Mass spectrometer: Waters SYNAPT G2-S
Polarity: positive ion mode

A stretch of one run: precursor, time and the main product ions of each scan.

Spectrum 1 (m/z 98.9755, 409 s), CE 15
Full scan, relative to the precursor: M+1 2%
(75.8398,100)

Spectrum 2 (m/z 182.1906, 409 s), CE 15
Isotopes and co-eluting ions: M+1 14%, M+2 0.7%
(62.9791,12), (81.1024,19), (85.8869,10), (86.9047,19), (89.1174,23), (91.0578,23), (93.0711,10), (95.0496,30), (99.9481,19), (106.0653,20), (120.0354,34), (125.0618,11), (126.0904,12), (127.8945,11), (129.0179,38), (131.0168,16), (132.0289,38), (140.0197,54), (143.9479,10), (150.9684,13), (153.8150,10), (154.0848,59), (154.0918,19), (154.1476,12), (157.8945,25), (165.0996,15), (178.1137,12), (178.9650,21), (182.1900,100)

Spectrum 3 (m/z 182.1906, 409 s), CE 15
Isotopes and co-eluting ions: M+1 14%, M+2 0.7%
(98.9755,64), (100.9777,20), (102.9698,23), (121.0734,34), (124.0198,30), (137.1099,14), (141.0669,42), (154.0852,100), (165.0464,33), (172.7879,36), (182.1929,53)

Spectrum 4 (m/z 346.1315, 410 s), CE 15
(51.9067,28), (64.0485,33), (77.0364,28), (78.9530,34), (78.9847,55), (87.9213,41), (90.0417,35), (91.0535,59), (93.0713,45), (96.0896,33), (96.8974,26), (107.0487,48), (126.9727,32), (135.0803,100), (138.0910,28), (145.1006,29), (157.9413,33), (161.9777,46), (162.1004,26), (186.9723,27), (190.8002,33), (207.8726,33), (210.1174,28), (211.2054,79), (223.0584,31), (232.8585,58), (238.2633,27), (240.2677,39), (244.0504,38), (250.9328,40), (253.1556,38), (259.0864,45), (267.9028,27), (279.0510,33), (315.7106,28), (343.9244,28)

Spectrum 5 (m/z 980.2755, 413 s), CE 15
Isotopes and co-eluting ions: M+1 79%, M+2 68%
(147.0640,18), (207.0339,27), (208.0343,11), (221.0829,48), (222.0834,11), (223.0812,10), (268.9972,6), (281.0508,100), (282.0521,30), (283.0453,8), (324.9875,9), (326.9619,8), (328.9653,16), (341.0136,28), (341.0203,21), (341.0524,6), (342.0153,8), (342.0271,6), (343.0154,9), (355.0675,55), (356.0706,18), (357.0736,10), (381.6818,5), (415.0344,24), (416.0311,8), (429.0801,15), (429.0905,37), (430.0847,9), (431.0856,12), (503.1061,14), (504.1048,15), (505.1073,11), (535.9236,10), (659.8060,8), (879.9586,8), (980.2786,41)

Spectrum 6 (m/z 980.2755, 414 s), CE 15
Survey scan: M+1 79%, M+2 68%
(105.0704,5), (147.0658,22), (207.0325,32), (221.0843,59), (222.0867,18), (266.9980,9), (268.0013,10), (281.0505,86), (282.0468,10), (282.0541,15), (283.0545,8), (295.1010,14), (312.2942,7), (326.9656,9), (341.0156,70), (342.0138,18), (355.0705,100), (356.0724,12), (357.0616,8), (357.0698,8), (358.0631,5), (401.2718,8), (415.0393,8), (429.0889,49), (430.0887,29), (431.0833,16), (431.0974,9), (447.3170,6), (450.8149,5), (503.1041,15), (504.1067,15), (577.1142,6), (859.8920,13), (924.9139,7), (969.3823,16), (980.2731,51)

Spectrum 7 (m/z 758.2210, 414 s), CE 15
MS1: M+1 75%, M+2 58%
(73.0466,6), (121.0661,7), (147.0663,13), (207.0322,14), (208.0354,5), (221.0841,23), (222.0891,6), (223.0609,6), (266.9959,16), (267.0031,9), (269.1265,5), (281.0514,100), (282.0498,32), (283.0386,6), (283.0485,24), (295.1044,5), (326.0209,5), (326.9671,10), (327.9661,5), (341.0137,12), (341.0198,8), (342.0152,10), (343.0114,5), (344.0112,6), (355.0710,16), (356.0685,7), (397.2575,6), (415.0367,25), (429.0916,21), (430.0869,7), (493.1444,6), (503.1109,14), (526.5819,7), (544.2040,11), (664.6655,5), (758.2201,30)

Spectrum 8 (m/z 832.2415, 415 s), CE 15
(73.0475,18), (147.0657,12), (148.0641,9), (149.0443,5), (207.0299,12), (221.0843,49), (222.0862,10), (266.9960,35), (267.0051,8), (268.9988,6), (281.0518,89), (282.0490,10), (283.0502,7), (284.0467,6), (341.0168,30), (342.0143,10), (343.0157,7), (355.0686,100), (356.0692,27), (357.0644,17), (357.0738,11), (358.0653,5), (400.9864,9), (402.9781,10), (415.0324,12), (415.0452,10), (417.0354,5), (429.0842,20), (475.2235,5), (551.3583,5), (558.9172,6), (667.1505,6), (700.4694,5), (781.0301,12), (832.2351,8), (832.2498,19)

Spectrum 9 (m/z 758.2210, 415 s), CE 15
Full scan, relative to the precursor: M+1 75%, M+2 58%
(73.0462,7), (135.0827,7), (147.0667,27), (148.0665,8), (207.0326,18), (221.0842,27), (248.2428,6), (264.2649,8), (265.0235,13), (266.0195,6), (266.9981,22), (267.9985,6), (269.0009,10), (281.0519,100), (282.0526,8), (283.0482,15), (326.9609,11), (341.0180,59), (342.0160,6), (343.0098,6), (355.0673,20), (355.0745,9), (359.0287,6), (415.0395,19), (416.0292,6), (429.0862,23), (430.0924,18), (431.0876,6), (503.1057,23), (504.1011,8), (504.1117,9), (504.4862,14), (569.0359,7), (661.8274,8), (758.2164,22), (758.2317,7)

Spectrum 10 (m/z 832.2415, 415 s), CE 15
(55.9349,4), (73.0477,9), (146.9848,5), (147.0670,26), (207.0315,14), (221.0835,55), (222.0836,14), (223.0942,7), (266.9985,29), (281.0523,70), (282.0511,25), (283.0479,17), (295.1027,6), (326.9607,4), (341.0185,31), (342.0143,6), (343.0182,8), (355.0682,100), (356.0693,33), (356.0792,7), (357.0680,21), (358.0738,4), (400.9850,19), (415.0357,17), (417.0348,4), (429.0932,6), (430.0915,11), (431.0983,4), (465.8823,4), (489.0660,5), (503.1025,13), (503.3602,4), (504.1090,7), (514.4684,3), (655.3810,6), (832.2328,46)

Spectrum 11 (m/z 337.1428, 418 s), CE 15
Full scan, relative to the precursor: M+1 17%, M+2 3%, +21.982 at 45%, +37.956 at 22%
(83.0860,6), (84.0886,8), (98.0626,4), (109.0648,16), (116.0633,5), (125.0409,4), (137.0584,6), (145.0660,3), (154.0863,100), (155.0913,13), (159.0913,3), (161.0602,4), (173.0904,5), (175.0451,3), (182.0816,52), (182.2252,3), (183.0825,6), (183.0868,5), (186.0629,3), (189.0925,5), (198.9182,3), (205.0966,3), (215.0443,4), (218.1369,3), (230.1050,4), (236.1326,3), (240.0974,3), (242.9236,4), (243.0693,3), (251.1434,3), (266.0404,3), (279.1324,7), (285.1085,4), (293.0616,3), (307.1551,4), (337.1428,3)

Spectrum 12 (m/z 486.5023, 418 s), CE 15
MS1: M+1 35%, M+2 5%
(91.0545,16), (134.0585,3), (147.0810,4), (166.0776,3), (172.0416,6), (202.1090,6), (204.1086,3), (205.0976,8), (206.0869,6), (211.0868,5), (212.2372,13), (220.1009,3), (224.0912,3), (238.0936,4), (240.2704,21), (241.2709,7), (244.1310,4), (254.8775,5), (277.1150,4), (280.1657,3), (288.1270,3), (305.1436,4), (316.1399,4), (333.1475,6), (351.1486,5), (394.4380,43), (394.4583,5), (394.7508,5), (395.4413,18), (428.1266,6), (429.1506,3), (438.8439,3), (446.1690,8), (454.1686,6), (470.1914,3), (486.5017,100)

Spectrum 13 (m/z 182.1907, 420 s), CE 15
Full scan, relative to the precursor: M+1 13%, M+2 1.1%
(93.0592,27), (97.0759,16), (98.0613,11), (99.0672,13), (102.9207,35), (121.0877,14), (126.0540,11), (132.0340,11), (146.0281,11), (153.1178,10), (154.0852,81), (155.0883,12), (165.1049,8), (167.0422,49), (167.9848,8), (182.1903,100)

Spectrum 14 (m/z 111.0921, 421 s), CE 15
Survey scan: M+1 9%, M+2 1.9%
(98.9433,100)

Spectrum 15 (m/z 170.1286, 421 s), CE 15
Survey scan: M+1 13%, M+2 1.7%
(68.0535,34), (97.0674,37), (105.0430,53), (111.0917,81), (113.0976,38), (153.0519,100)

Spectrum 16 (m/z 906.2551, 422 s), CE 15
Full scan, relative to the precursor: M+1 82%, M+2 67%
(73.0465,15), (147.0654,30), (148.0691,8), (207.0320,23), (221.0824,52), (221.0867,29), (266.9990,18), (267.9938,6), (281.0493,63), (282.0447,11), (282.0531,10), (326.9687,7), (329.9613,6), (341.0182,100), (342.0136,20), (342.0244,23), (343.0054,6), (343.0143,15), (355.0679,69), (356.0688,25), (356.0752,10), (357.0651,32), (378.4571,7), (400.9876,19), (401.9757,7), (415.0393,6), (429.0805,32), (429.0902,84), (430.0789,11), (430.0915,14), (431.0815,22), (431.0924,6), (447.8013,6), (503.1142,7), (848.2136,7), (906.2557,61)

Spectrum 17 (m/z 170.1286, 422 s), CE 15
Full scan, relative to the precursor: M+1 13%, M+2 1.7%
(96.0695,29), (111.0693,43), (111.0928,46), (121.9500,100)

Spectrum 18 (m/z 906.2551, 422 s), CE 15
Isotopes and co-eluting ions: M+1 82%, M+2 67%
(73.0470,8), (147.0673,16), (207.0341,21), (221.0836,59), (222.0839,9), (222.0891,7), (223.0812,5), (266.0161,13), (266.9958,15), (281.0484,23), (281.0551,17), (282.0494,20), (283.0473,6), (285.0067,7), (295.1025,8), (326.9662,20), (340.9859,5), (341.0133,28), (341.0195,56), (342.0160,36), (343.0135,7), (355.0693,90), (356.0701,34), (357.0708,9), (400.9835,14), (401.9890,8), (410.9157,6), (415.0338,13), (429.0870,100), (430.0873,62), (431.0868,11), (434.7494,6), (503.1060,7), (504.1048,6), (873.4188,9), (906.2551,51)

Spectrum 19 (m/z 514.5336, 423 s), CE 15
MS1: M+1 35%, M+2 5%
(58.0653,3), (128.0722,3), (183.1113,2), (187.1396,2), (226.2522,3), (227.2560,2), (240.2689,23), (240.2771,8), (241.2776,4), (247.0430,2), (261.9975,2), (266.1082,2), (267.2830,2), (269.1002,2), (303.2489,3), (305.1495,6), (316.1211,3), (318.3128,2), (330.1467,3), (332.1441,3), (334.1449,2), (342.1718,3), (349.1691,5), (351.9316,2), (360.1130,2), (361.1444,2), (385.0132,4), (422.4647,23), (422.4745,26), (423.4743,22), (482.1450,3), (486.4638,2), (489.2836,2), (494.4798,3), (504.6620,4), (514.5342,100)

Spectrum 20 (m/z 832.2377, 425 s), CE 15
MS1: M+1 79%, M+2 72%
(69.0404,74), (147.0655,14), (207.0332,11), (208.0356,5), (221.0837,40), (222.0881,7), (223.0796,5), (266.9986,23), (268.9991,9), (281.0500,61), (282.0498,12), (283.0481,7), (285.9156,5), (289.1529,7), (324.9804,5), (326.9618,6), (326.9688,8), (341.0181,26), (342.0090,5), (342.0226,6), (343.0167,9), (355.0686,100), (356.0695,31), (356.0804,10), (357.0661,23), (358.0710,6), (393.8510,5), (400.4416,7), (400.9806,21), (415.0442,13), (417.0371,5), (429.0816,14), (477.4048,6), (489.0576,8), (503.1020,5), (832.2373,43)

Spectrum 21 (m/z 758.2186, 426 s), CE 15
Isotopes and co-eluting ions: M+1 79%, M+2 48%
(73.0463,7), (89.0609,4), (147.0669,19), (148.0650,5), (207.0335,24), (217.2200,6), (221.0850,24), (266.9971,13), (281.0504,100), (282.0477,26), (282.0557,9), (283.0477,6), (324.9867,10), (326.9583,8), (328.9579,4), (341.0188,39), (342.0140,6), (342.0222,7), (343.0170,11), (344.0145,7), (355.0657,6), (355.0738,16), (356.0710,6), (372.1917,4), (400.9821,5), (415.0371,14), (429.0871,18), (430.0903,9), (431.0886,6), (503.1035,19), (504.1019,5), (506.1106,6), (551.2327,4), (596.9818,5), (670.2864,4), (758.2195,17)

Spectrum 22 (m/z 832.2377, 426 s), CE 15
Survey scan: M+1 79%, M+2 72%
(57.9619,4), (147.0666,5), (149.0470,5), (207.0325,9), (208.0325,7), (221.0847,77), (222.0862,10), (266.9940,9), (267.0004,9), (268.0023,10), (281.0514,67), (281.3513,4), (282.0507,7), (283.0439,6), (299.0625,4), (341.0150,27), (342.0144,8), (355.0640,47), (355.0708,100), (356.0680,32), (356.0760,10), (357.0652,14), (373.7871,4), (400.9815,14), (401.9830,13), (415.0342,28), (416.0318,5), (429.0908,6), (431.0820,4), (490.0611,4), (503.1062,7), (505.1033,5), (578.1255,5), (638.5319,5), (815.2144,5), (832.2394,41)

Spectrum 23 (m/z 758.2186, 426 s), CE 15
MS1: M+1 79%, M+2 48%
(73.0469,11), (131.0708,5), (147.0607,5), (147.0645,18), (149.0461,4), (207.0302,17), (208.0314,10), (221.0841,20), (222.0800,5), (223.0839,14), (225.0407,4), (266.9961,11), (281.0493,100), (282.0510,23), (283.0463,6), (297.0996,5), (326.9688,15), (327.9643,7), (341.0178,40), (342.0144,12), (343.0196,11), (355.0689,13), (400.9827,6), (415.0409,6), (429.0869,15), (431.0815,5), (431.0970,5), (461.7168,6), (503.1013,24), (503.1130,6), (504.1146,10), (505.0977,9), (543.9622,4), (670.8826,4), (758.2107,28), (758.2248,13)

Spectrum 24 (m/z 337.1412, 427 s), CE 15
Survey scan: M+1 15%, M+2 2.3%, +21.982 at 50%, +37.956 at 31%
(79.0554,3), (81.8736,2), (83.0858,11), (94.0528,3), (107.0896,4), (109.0675,3), (111.0824,2), (126.0901,3), (134.0249,4), (148.9419,2), (149.0695,2), (151.1328,3), (154.0863,100), (155.0898,5), (157.0987,3), (165.0735,2), (175.9802,2), (181.1337,3), (182.0819,24), (189.0952,4), (189.9917,4), (191.0931,4), (217.0853,6), (234.1126,3), (244.0935,2), (251.1341,5), (278.0450,3), (279.1094,5), (281.1496,4), (295.1244,3), (295.9139,3), (300.8158,2), (301.1591,5), (301.1843,3), (307.1399,4), (320.2345,4)

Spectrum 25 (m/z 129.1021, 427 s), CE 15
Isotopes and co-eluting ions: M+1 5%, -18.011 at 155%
(93.0550,51), (115.0512,43), (129.1034,100)

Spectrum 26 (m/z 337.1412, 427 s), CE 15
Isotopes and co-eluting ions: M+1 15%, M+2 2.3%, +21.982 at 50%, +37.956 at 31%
(69.0697,4), (75.0268,2), (79.0547,4), (81.0688,2), (83.0872,2), (91.0545,4), (94.0421,2), (98.0612,7), (109.0529,3), (109.0642,4), (109.1028,3), (114.1285,2), (137.0573,4), (147.0813,3), (154.0863,100), (155.0813,3), (155.0903,9), (158.0276,2), (182.0817,35), (183.0817,5), (186.0196,2), (186.0629,3), (191.0577,2), (199.9181,4), (206.1199,2), (214.0526,2), (215.0363,3), (217.0879,4), (237.0931,2), (240.0740,2), (244.1031,4), (245.0142,2), (257.0857,2), (295.9743,2), (321.2169,3), (323.2400,3)

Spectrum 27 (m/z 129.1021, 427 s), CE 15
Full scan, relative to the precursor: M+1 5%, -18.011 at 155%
(56.2312,53), (58.7311,24), (115.0557,24), (118.0597,31), (129.1023,100)

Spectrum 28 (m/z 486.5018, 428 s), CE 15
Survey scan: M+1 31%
(81.0324,5), (82.1044,7), (83.0887,5), (111.9670,4), (131.0887,8), (135.0816,4), (147.0816,4), (186.9505,6), (195.0974,7), (200.0450,7), (203.0845,5), (205.7870,4), (215.1061,4), (224.0103,5), (224.7589,6), (226.2553,7), (243.1008,4), (247.0389,5), (287.1400,5), (288.1238,5), (298.0496,4), (306.1232,6), (309.9667,5), (333.1484,4), (394.4415,45), (394.7425,5), (395.4416,20), (396.4314,4), (409.1050,5), (416.0224,6), (433.7672,7), (444.2597,4), (453.1688,5), (454.1554,6), (468.1756,9), (486.5042,100)

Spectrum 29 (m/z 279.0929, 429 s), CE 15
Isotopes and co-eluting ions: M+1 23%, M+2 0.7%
(82.0290,4), (95.0878,5), (106.0423,5), (120.0816,10), (122.0598,7), (123.0000,6), (128.0613,4), (129.0675,7), (132.0918,4), (136.1085,8), (137.0808,7), (146.0644,6), (158.0813,8), (170.0430,7), (171.0318,6), (173.0555,16), (174.0579,4), (180.0954,8), (183.0319,7), (183.0368,22), (184.0396,6), (186.0201,4), (191.0461,5), (192.0551,4), (195.9313,5), (196.1138,7), (199.0847,4), (201.0462,100), (202.0495,15), (207.0853,4), (208.0571,4), (219.1007,5), (239.0373,8), (242.9279,5), (253.1255,8), (279.0939,51)

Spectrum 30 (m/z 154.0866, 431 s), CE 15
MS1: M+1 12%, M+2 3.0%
(81.0688,62), (95.0597,54), (97.0759,84), (98.0794,46), (114.1059,65), (115.0222,100), (137.1043,51), (141.0715,59), (154.0864,59)

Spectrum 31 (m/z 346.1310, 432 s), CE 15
(91.0540,73), (92.0565,36), (115.0556,30), (134.0997,37), (135.0801,100), (136.0830,44), (137.0938,47), (138.0920,42), (151.0207,42), (154.1260,29), (161.0963,37), (163.0217,28), (163.0755,54), (182.0894,36), (190.0853,31), (194.0797,38), (211.2075,45), (213.7798,32), (226.2226,30), (232.1352,39), (245.8486,53), (254.2451,70), (254.2851,30), (254.7657,26), (256.2657,96), (266.2190,30), (271.0977,30), (276.8908,42), (277.8948,42), (286.0755,37), (287.0688,26), (292.8690,61), (302.1921,33), (317.1014,27), (329.7971,41), (340.9720,27)

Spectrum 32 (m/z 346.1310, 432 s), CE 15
(81.0698,46), (95.0485,48), (95.0719,50), (95.0857,84), (105.0707,46), (106.0743,54), (120.0796,36), (123.0824,35), (132.0095,47), (135.0822,96), (138.0582,33), (153.0681,49), (159.0074,34), (162.0933,92), (163.0779,68), (175.2217,49), (177.0198,60), (180.0994,53), (180.1066,38), (185.0242,67), (185.0296,100), (200.0362,40), (201.9133,43), (211.2061,44), (213.0571,34), (214.0557,71), (226.1011,50), (239.1087,35), (253.0488,34), (256.2587,50), (285.0718,50), (286.1168,57), (296.1811,89), (305.1474,36), (306.1484,50), (328.1234,40)

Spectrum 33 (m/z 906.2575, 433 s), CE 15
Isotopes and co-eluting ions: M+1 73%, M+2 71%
(73.0474,13), (147.0644,19), (148.0641,9), (207.0305,15), (221.0834,55), (222.0889,8), (266.9938,22), (267.0009,12), (281.0487,96), (282.0533,16), (283.0498,37), (321.0940,6), (324.9848,7), (326.9698,10), (341.0048,7), (341.0184,59), (342.0167,47), (343.0238,11), (355.0683,98), (356.0686,43), (357.0663,12), (360.0254,8), (387.0846,6), (415.0348,6), (415.0490,10), (429.0863,100), (429.0941,40), (430.0903,35), (430.1034,8), (431.0845,14), (475.9543,9), (503.1012,13), (537.2714,13), (867.6410,7), (888.9440,7), (906.2592,60)

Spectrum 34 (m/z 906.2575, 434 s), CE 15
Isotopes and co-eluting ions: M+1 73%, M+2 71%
(147.0681,15), (207.0322,41), (207.0386,6), (221.0832,52), (222.0833,8), (255.9882,8), (266.9923,8), (267.9978,7), (281.0528,81), (282.0490,13), (324.9817,6), (324.9868,10), (326.9699,7), (338.9893,12), (341.0174,77), (342.0112,13), (342.0192,28), (342.0299,16), (343.0147,15), (355.0661,100), (355.0761,58), (356.0677,29), (356.0761,13), (359.0259,11), (400.9886,11), (429.0883,96), (430.0836,12), (430.0912,25), (430.1650,8), (431.0924,23), (505.0972,13), (546.1073,11), (563.2625,7), (609.3273,6), (647.5952,6), (906.2502,65)

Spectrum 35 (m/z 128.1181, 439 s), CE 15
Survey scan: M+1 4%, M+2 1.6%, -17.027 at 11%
(52.0781,65), (62.9081,71), (64.9789,55), (83.0442,31), (84.1013,29), (96.0807,56), (98.0434,37), (98.1159,38), (103.9061,60), (109.8988,35), (115.9358,37), (126.0618,37), (128.1177,100)

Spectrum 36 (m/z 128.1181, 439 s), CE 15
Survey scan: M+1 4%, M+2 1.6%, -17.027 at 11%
(51.8642,35), (79.5774,24), (93.4046,24), (114.7995,100), (117.1150,48), (118.9202,83), (123.0879,25)

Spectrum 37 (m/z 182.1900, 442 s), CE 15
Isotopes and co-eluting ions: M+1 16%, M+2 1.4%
(69.9156,20), (76.0196,33), (90.9949,23), (106.0653,50), (122.1066,31), (142.0756,35), (153.1138,29), (182.1887,100)

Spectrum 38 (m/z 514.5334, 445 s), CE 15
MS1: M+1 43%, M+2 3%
(58.0644,1), (73.0274,1), (91.0523,2), (121.0613,2), (140.1057,5), (214.1120,1), (226.2495,3), (227.2431,2), (240.2693,31), (241.2666,1), (254.0928,2), (268.3099,4), (269.3008,1), (326.1081,2), (332.1349,2), (347.1525,4), (348.1568,2), (369.2390,1), (378.8289,1), (380.2798,3), (398.2372,2), (422.4714,55), (423.1820,4), (423.4725,18), (432.3250,2), (432.4059,1), (437.6943,1), (440.3393,2), (443.1813,2), (452.4922,1), (456.8161,2), (473.4392,2), (473.7941,3), (494.3334,1), (505.6726,2), (514.5320,100)

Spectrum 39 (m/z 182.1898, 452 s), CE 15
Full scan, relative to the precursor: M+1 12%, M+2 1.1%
(84.0815,71), (93.0275,46), (93.0497,29), (95.0831,56), (98.9737,58), (137.0109,31), (168.0790,75), (182.1915,100)

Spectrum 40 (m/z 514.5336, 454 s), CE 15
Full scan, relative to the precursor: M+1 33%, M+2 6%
(159.9989,2), (171.0076,1), (212.0755,2), (223.0628,3), (240.2712,15), (240.7786,3), (241.2713,6), (254.0858,6), (254.1241,2), (270.1802,3), (297.1541,3), (306.1711,2), (318.3098,2), (319.1343,2), (332.1426,2), (342.7068,3), (347.1492,3), (360.1635,2), (370.2701,2), (374.9912,7), (376.1622,2), (381.7983,3), (393.2713,3), (410.1638,2), (422.4732,56), (423.4711,16), (424.3776,2), (426.5008,3), (441.8339,3), (454.4377,3), (462.2837,2), (466.2018,2), (486.8320,2), (494.3723,3), (503.0472,3), (514.5341,100)
